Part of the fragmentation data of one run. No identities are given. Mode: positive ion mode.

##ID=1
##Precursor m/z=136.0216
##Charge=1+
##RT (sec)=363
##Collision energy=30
mass/charge    Relative
=============================
136.021        100
66.073         37
94.994         35
76.281         32
117.414        28
52.157         28
50.333         28
89.700         28

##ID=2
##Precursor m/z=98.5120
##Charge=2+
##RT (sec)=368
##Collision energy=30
mass/charge    Relative
=============================
81.070         100
79.054         28
113.964        18
70.065         17
55.055         17
72.938         16
57.935         12
131.974        11
87.004         10
69.426         10
78.835         7
71.050         6
103.910        6
132.283        5
127.675        5
156.837        5
79.624         5

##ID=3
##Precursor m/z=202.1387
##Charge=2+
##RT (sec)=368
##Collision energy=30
mass/charge    Relative
=============================
139.597        100
125.083        55
126.092        35
195.112        29
140.099        23
68.035         18
86.097         14
124.076        11
261.159        11
180.101        10
97.427         8
84.081         8
279.194        7
178.960        7
196.119        7
97.421         7
110.060        6
123.092        6
69.070         6
179.094        5
262.164        4

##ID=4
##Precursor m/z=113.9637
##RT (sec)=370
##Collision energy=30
mass/charge    Relative
=============================
68.156         100
56.736         94

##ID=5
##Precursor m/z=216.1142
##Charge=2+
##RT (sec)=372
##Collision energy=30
mass/charge    Relative
=============================
162.112        100
68.119         81
97.426         44
170.096        30
107.049        24
121.101        23
171.590        22
149.097        21
70.065         18
386.831        18
98.583         17
56.295         16
241.312        16
51.840         15

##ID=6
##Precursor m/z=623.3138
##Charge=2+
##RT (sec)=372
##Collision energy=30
mass/charge    Relative
=============================
772.446        100
592.383        84
145.049        65
97.028         63
610.394        60
295.102        47
115.039        45
754.436        40
127.039        39
163.060        30
773.449        29
255.210        26
430.331        26
325.112        22
593.388        20
611.398        16
273.220        14
91.039         13
133.049        12
161.132        11
241.070        11
755.439        10

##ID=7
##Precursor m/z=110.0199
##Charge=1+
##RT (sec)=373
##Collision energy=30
mass/charge    Relative
=============================
68.306         100
97.422         58
103.980        29
50.177         20

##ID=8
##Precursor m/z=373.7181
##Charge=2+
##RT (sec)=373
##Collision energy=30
mass/charge    Relative
=============================
313.697        100
86.096         91
128.107        59
116.070        52
129.102        50
70.065         38
314.198        35
84.081         30
85.028         22
226.119        21
292.691        19
331.697        18
243.146        15
209.093        13
358.207        12
132.102        10
97.421         9
215.139        8
346.703        8
199.180        8
471.291        7
373.718        7

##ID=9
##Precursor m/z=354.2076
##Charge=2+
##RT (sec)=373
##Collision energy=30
mass/charge    Relative
=============================
86.097         100
197.128        33
70.066         31
110.071        30
215.139        30
84.044         23
251.150        21
352.198        19
166.061        13
334.187        8
72.081         7
465.282        7
235.118        7
130.065        7
102.055        6
316.176        6
223.155        5
89.060         5
216.143        5
120.081        5
84.081         4
87.100         4

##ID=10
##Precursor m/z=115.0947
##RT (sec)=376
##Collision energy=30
mass/charge    Relative
=============================
70.410         100
109.283        70

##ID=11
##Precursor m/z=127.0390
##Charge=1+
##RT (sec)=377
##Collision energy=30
mass/charge    Relative
=============================
106.876        100
93.844         83
91.962         83
77.734         82
78.340         82
51.320         77
107.921        72
85.771         71

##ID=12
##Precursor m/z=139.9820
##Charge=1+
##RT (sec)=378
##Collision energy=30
mass/charge    Relative
=============================
116.966        100
139.982        62
80.832         44

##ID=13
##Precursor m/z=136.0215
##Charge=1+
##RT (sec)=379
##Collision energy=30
mass/charge    Relative
=============================
136.021        100
94.391         29
83.207         28
110.074        27
58.628         26
50.859         25

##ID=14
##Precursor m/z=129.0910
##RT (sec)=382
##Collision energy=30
mass/charge    Relative
=============================
52.187         100

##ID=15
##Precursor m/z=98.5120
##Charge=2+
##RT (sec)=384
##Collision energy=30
mass/charge    Relative
=============================
81.070         100
79.054         36
87.004         23
57.935         21
70.066         20
72.937         16
68.746         13
113.964        12
55.055         12
68.750         12
90.947         9
97.009         9
71.050         8
131.974        8
60.040         7
170.041        7
56.545         6
53.039         6
57.143         6
140.233        6

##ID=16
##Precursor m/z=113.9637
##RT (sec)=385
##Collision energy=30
mass/charge    Relative
=============================
103.506        100
59.010         94
59.660         85
59.808         83
107.130        80
80.354         74
97.244         73
62.415         71

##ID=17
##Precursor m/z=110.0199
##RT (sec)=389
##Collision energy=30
mass/charge    Relative
=============================
97.423         100
68.078         90
68.074         43
78.032         26
52.154         24
73.505         24

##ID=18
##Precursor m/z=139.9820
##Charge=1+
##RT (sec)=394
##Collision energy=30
mass/charge    Relative
=============================
139.982        100
116.966        80
70.686         63
97.426         60
58.442         52
124.279        51
112.798        46
56.634         45
104.126        44
54.871         40

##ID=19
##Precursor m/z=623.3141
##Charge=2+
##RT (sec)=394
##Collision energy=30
mass/charge    Relative
=============================
754.435        100
592.383        86
772.446        50
145.049        49
295.102        46
97.028         43
115.039        42
127.039        42
163.060        32
755.444        31
610.397        22
593.387        22
325.113        21
430.331        16
773.443        13
255.210        12
91.039         12
273.221        9
133.049        8
128.070        8
259.082        8
611.397        7

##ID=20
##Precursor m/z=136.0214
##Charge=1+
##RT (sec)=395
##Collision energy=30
mass/charge    Relative
=============================
136.022        100
78.956         43
130.990        41
80.291         37
50.616         36

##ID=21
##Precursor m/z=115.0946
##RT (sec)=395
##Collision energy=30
mass/charge    Relative
=============================
97.425         100

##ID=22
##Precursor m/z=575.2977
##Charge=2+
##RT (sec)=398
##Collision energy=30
mass/charge    Relative
=============================
230.077        100
764.429        69
129.102        66
287.099        51
86.096         44
136.076        36
386.166        35
575.301        34
84.081         34
88.039         31
213.050        25
601.364        23
202.081        22
283.139        22
358.171        22
87.055         20
765.430        20
186.123        17
431.260        15
920.506        15
185.055        13
184.072        12

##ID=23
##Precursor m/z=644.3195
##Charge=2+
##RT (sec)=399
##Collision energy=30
mass/charge    Relative
=============================
574.373        100
145.049        99
97.028         92
115.039        76
295.102        76
255.210        70
634.394        65
127.039        59
135.080        55
163.060        48
412.320        46
325.113        38
273.221        38
814.456        34
605.367        32
472.342        30
147.080        28
652.405        28
575.376        23
161.132        21
435.272        20
91.039         18

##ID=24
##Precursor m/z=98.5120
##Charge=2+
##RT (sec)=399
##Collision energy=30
mass/charge    Relative
=============================
81.070         100
87.004         23
79.054         20
113.963        17
55.055         16
72.937         14
68.747         13
70.066         12
131.974        10
57.935         8
71.050         8
68.750         7
98.512         7
103.307        6
74.964         6
131.568        5
138.256        5
141.690        5
56.050         5

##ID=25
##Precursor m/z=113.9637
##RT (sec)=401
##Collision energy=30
mass/charge    Relative
=============================
67.935         100
97.423         80
83.034         19
58.060         17

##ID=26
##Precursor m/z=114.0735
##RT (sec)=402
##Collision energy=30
mass/charge    Relative
=============================
68.307         100
97.422         73
55.264         27
64.628         24
70.671         22
102.171        22
51.504         21
60.061         20

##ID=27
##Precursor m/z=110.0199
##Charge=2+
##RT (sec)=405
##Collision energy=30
mass/charge    Relative
=============================
215.949        100
92.551         86
99.502         86
52.670         80
164.569        79
88.652         78
174.616        78
99.005         76
76.144         75
56.246         73
80.823         72

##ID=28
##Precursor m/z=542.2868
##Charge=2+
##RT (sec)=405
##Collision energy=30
mass/charge    Relative
=============================
610.394        100
592.384        84
85.028         67
145.049        56
115.039        53
97.028         46
448.341        45
295.102        40
430.331        40
127.039        34
163.060        31
593.388        25
611.399        23
325.113        21
255.210        20
91.039         19
422.229        15
114.091        14
136.075        13
133.050        12
449.347        11
259.080        9

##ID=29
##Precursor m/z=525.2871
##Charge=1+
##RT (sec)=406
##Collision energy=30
mass/charge    Relative
=============================
525.287        100
70.066         2
86.097         1
84.081         1
302.882        1

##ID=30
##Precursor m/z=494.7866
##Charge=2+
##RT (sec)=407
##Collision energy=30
mass/charge    Relative
=============================
173.128        100
86.097         94
201.123        34
129.102        33
84.081         20
788.454        18
485.782        13
203.139        12
87.055         11
786.430        11
450.264        9
486.283        9
494.783        8
789.447        8
74.060         7
70.066         7
90.055         7
128.107        6
441.257        6
242.149        6
84.044         6
771.275        6

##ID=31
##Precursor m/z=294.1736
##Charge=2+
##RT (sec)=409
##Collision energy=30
mass/charge    Relative
=============================
72.081         100
68.214         68
86.097         67
97.425         42
101.071        38
73.029         28
183.113        28
84.044         23
87.044         23
84.081         20
515.908        19
136.075        18
118.086        17
530.294        17
160.032        16
239.164        15
110.220        15

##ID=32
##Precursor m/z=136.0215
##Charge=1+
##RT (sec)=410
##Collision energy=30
mass/charge    Relative
=============================
68.747         100
97.424         74
136.021        68
126.778        31
57.775         30
51.437         29
50.390         27

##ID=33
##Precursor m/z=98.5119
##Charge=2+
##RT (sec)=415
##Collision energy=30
mass/charge    Relative
=============================
81.070         100
79.055         16
113.964        15
87.004         14
70.066         13
55.055         13
57.935         10
70.097         9
71.050         9
97.009         8
72.938         8
57.034         7
148.424        6
120.731        6
58.996         6
139.382        6
65.579         5
168.752        5
84.543         5
115.678        5
51.230         5
65.449         5

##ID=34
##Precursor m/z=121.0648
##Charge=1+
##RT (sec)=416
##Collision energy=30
mass/charge    Relative
=============================
50.920         100
79.818         99
55.298         93
51.980         87

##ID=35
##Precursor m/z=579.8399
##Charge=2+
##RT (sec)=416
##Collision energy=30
mass/charge    Relative
=============================
173.128        100
89.060         76
103.039        67
133.086        50
87.044         38
129.102        36
86.096         36
201.124        34
579.840        23
958.562        21
562.318        21
544.306        19
84.081         16
90.063         16
148.060        15
101.071        15
186.124        15
147.065        13
134.089        13
104.043        12
131.070        11
898.534        10

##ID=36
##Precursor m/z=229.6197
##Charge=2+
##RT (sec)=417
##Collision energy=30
mass/charge    Relative
=============================
139.090        100
153.088        86
144.082        77
131.074        44
162.093        37
111.059        27
110.051        26
98.051         24
139.592        20
144.584        13
153.589        12
84.081         12
131.576        11
176.090        10
154.077        9
86.097         9
132.082        9
115.089        7
116.070        7
70.066         7
144.574        7
185.096        7

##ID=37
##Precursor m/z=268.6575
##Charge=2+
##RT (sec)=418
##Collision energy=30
mass/charge    Relative
=============================
120.081        100
166.086        27
84.081         26
129.138        25
128.070        20
105.602        14
86.097         10
121.084        9
187.131        8
138.091        8
112.075        7
197.129        7
130.086        7
147.113        7
60.045         6
81.070         6
110.096        6
371.229        6
115.050        6
225.123        6
169.133        6
103.054        5

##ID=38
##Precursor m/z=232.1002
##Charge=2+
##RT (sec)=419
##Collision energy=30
mass/charge    Relative
=============================
174.127        100
171.590        70
162.112        22
68.370         22
85.029         20
95.085         18
74.006         16
120.011        15
97.422         12
172.092        11
135.080        8
144.102        8
119.085        8
97.427         7
238.530        7
317.011        6
256.666        6
237.112        6
296.184        6
296.329        6
59.853         6
96.652         6

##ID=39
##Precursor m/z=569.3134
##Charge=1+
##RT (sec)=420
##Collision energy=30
mass/charge    Relative
=============================
569.314        100
181.049        1
86.097         1
70.066         1
72.081         1
323.194        1

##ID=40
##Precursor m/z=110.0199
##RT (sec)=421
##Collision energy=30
mass/charge    Relative
=============================
68.513         100
97.422         82
68.509         58
52.486         36
50.268         31

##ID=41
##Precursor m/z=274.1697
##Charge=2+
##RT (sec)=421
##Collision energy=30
mass/charge    Relative
=============================
89.060         100
133.086        39
67.890         35
102.067        28
80.055         19
73.029         17
97.427         11
97.420         8
177.112        8
124.081        6
239.148        6
58.042         6
75.094         5
95.571         5
69.750         5
521.440        5
257.767        5
54.273         5
120.080        5
310.423        5
128.512        5
241.746        5

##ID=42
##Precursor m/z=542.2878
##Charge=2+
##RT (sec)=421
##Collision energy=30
mass/charge    Relative
=============================
610.394        100
592.384        75
85.029         71
89.060         69
145.049        57
103.039        55
97.028         54
448.341        53
115.039        48
295.103        45
133.086        41
430.332        40
87.044         36
163.060        35
127.039        30
611.398        28
593.384        27
255.210        26
325.111        22
91.039         16
131.070        15
133.049        14

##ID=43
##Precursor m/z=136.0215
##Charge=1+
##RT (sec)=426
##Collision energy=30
mass/charge    Relative
=============================
136.022        100
68.560         84
97.425         62
110.026        30

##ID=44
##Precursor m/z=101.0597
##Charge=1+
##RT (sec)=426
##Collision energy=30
mass/charge    Relative
=============================
53.139         100

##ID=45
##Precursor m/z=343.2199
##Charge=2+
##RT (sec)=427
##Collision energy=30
mass/charge    Relative
=============================
87.044         100
89.060         59
86.096         42
133.086        35
68.096         20
72.081         17
177.112        17
85.029         16
185.165        16
97.423         15
213.159        13
70.066         12
131.070        12
95.085         11
199.180        9
227.175        9
80.054         8
73.029         8
239.127        7
166.086        7
317.187        7
102.068        6

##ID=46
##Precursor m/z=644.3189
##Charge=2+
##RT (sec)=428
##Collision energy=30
mass/charge    Relative
=============================
814.458        100
145.049        88
97.028         70
115.039        65
295.102        54
652.404        53
127.039        51
255.210        47
574.374        41
163.060        38
815.463        33
592.383        31
754.435        30
325.113        30
634.394        26
273.221        20
135.080        20
412.320        18
91.039         18
653.408        16
259.081        14
241.071        14

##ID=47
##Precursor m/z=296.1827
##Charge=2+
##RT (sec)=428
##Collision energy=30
mass/charge    Relative
=============================
89.060         100
133.086        41
73.029         26
80.055         16
177.112        13
102.068        12
155.099        6
58.042         6
87.044         5

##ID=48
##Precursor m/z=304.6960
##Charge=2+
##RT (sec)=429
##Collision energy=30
mass/charge    Relative
=============================
89.060         100
133.086        56
177.112        24
73.029         17
80.055         16
102.067        15
181.105        11
180.101        9
67.865         9
97.425         7
87.044         7
155.099        7
124.080        6
221.138        6
67.861         5
130.086        5
90.063         4

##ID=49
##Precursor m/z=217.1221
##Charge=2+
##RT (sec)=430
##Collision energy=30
mass/charge    Relative
=============================
85.028         100
86.990         60
312.216        49
58.996         49
162.112        45
81.070         27
105.000        23
60.081         20
109.101        15
270.169        15
87.044         14
109.065        13
76.022         10
55.055         10
69.070         9
256.154        8
144.102        8
129.070        8
67.055         7
258.169        7
173.081        6
313.221        6

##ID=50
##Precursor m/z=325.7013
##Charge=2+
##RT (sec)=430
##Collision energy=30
mass/charge    Relative
=============================
87.044         100
89.060         69
133.086        35
98.984         23
59.050         18
73.029         9
177.111        9
101.059        8
131.070        8
102.068        8
174.992        7
113.059        6
97.423         6
130.086        5
117.090        5
85.029         5
69.333         5
80.055         4

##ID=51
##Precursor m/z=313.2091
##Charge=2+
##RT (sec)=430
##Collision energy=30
mass/charge    Relative
=============================
89.060         100
133.086        77
120.081        62
177.112        33
85.028         30
296.182        26
68.105         18
80.054         17
199.125        16
102.067        15
73.029         10
97.426         10
87.044         10
221.138        10
86.032         9
166.085        8
371.225        7
269.089        6
155.099        6
296.682        5
243.152        5
124.080        5

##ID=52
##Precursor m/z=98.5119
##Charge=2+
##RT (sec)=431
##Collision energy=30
mass/charge    Relative
=============================
81.070         100
79.055         33
55.055         25
87.004         23
113.964        18
72.938         17
70.066         15
71.050         12
57.935         11
131.974        10
57.034         9
98.512         8
131.745        7
80.833         7
62.933         7
56.943         7
53.039         7
59.505         6
91.537         6

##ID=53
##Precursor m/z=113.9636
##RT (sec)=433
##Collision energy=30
mass/charge    Relative
=============================
68.537         100
97.422         73
97.428         35
66.072         30
91.139         30
89.845         29
86.026         29
52.164         27
78.141         26

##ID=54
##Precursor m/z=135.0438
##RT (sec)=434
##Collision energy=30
mass/charge    Relative
=============================
67.844         100
97.422         51
52.155         14
121.992        13
135.043        12
91.262         11
58.493         11
91.487         11
91.803         11
89.858         11

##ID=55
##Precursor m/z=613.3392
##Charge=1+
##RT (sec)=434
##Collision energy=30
mass/charge    Relative
=============================
613.340        100
86.097         1
596.374        1
187.841        1
70.066         1
491.078        1
72.081         1
54.949         1

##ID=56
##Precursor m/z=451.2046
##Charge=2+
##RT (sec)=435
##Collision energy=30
mass/charge    Relative
=============================
116.071        100
70.066         56
85.028         52
91.039         48
120.081        37
86.097         31
97.028         29
128.107        19
69.224         17
127.039        16
196.061        14
145.049        14
361.664        12
73.029         11
301.645        11
207.115        11
309.144        10
225.122        10
97.426         9
504.244        9
343.653        9
362.167        8

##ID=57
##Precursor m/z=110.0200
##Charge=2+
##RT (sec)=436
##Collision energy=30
mass/charge    Relative
=============================
181.873        100
119.271        97
67.596         90
62.623         87
51.807         85
172.351        84

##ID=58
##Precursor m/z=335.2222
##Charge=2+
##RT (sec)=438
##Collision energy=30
mass/charge    Relative
=============================
89.060         100
133.086        62
318.196        28
177.114        22
73.029         17
120.081        17
68.525         16
124.081        14
80.055         13
459.278        11
97.425         9
86.097         9
221.138        9
102.068        8
318.697        8
87.044         8
155.099        8
205.096        7
199.125        6
415.253        6
58.042         5
503.304        5

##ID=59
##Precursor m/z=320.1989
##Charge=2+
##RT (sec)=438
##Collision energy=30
mass/charge    Relative
=============================
89.060         100
133.086        52
103.039        39
87.044         36
202.107        25
303.173        21
177.112        19
73.029         14
206.115        13
131.070        11
276.145        11
97.426         11
59.050         11
68.447         10
102.067        8
80.055         7
228.127        6
68.451         6
129.055        6
124.081        6
415.255        6
103.075        6

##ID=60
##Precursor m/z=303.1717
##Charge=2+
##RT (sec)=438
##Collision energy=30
mass/charge    Relative
=============================
180.102        100
89.060         61
87.044         37
133.086        27
103.039        27
124.075        23
73.029         12
68.340         11
303.169        9
109.057        9
131.070        8
177.111        8
80.055         8
59.050         6
102.067        6
103.075        5
257.127        5
97.428         5
97.422         4
155.099        4

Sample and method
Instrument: Thermo Scientific Q Exactive Plus
Accession: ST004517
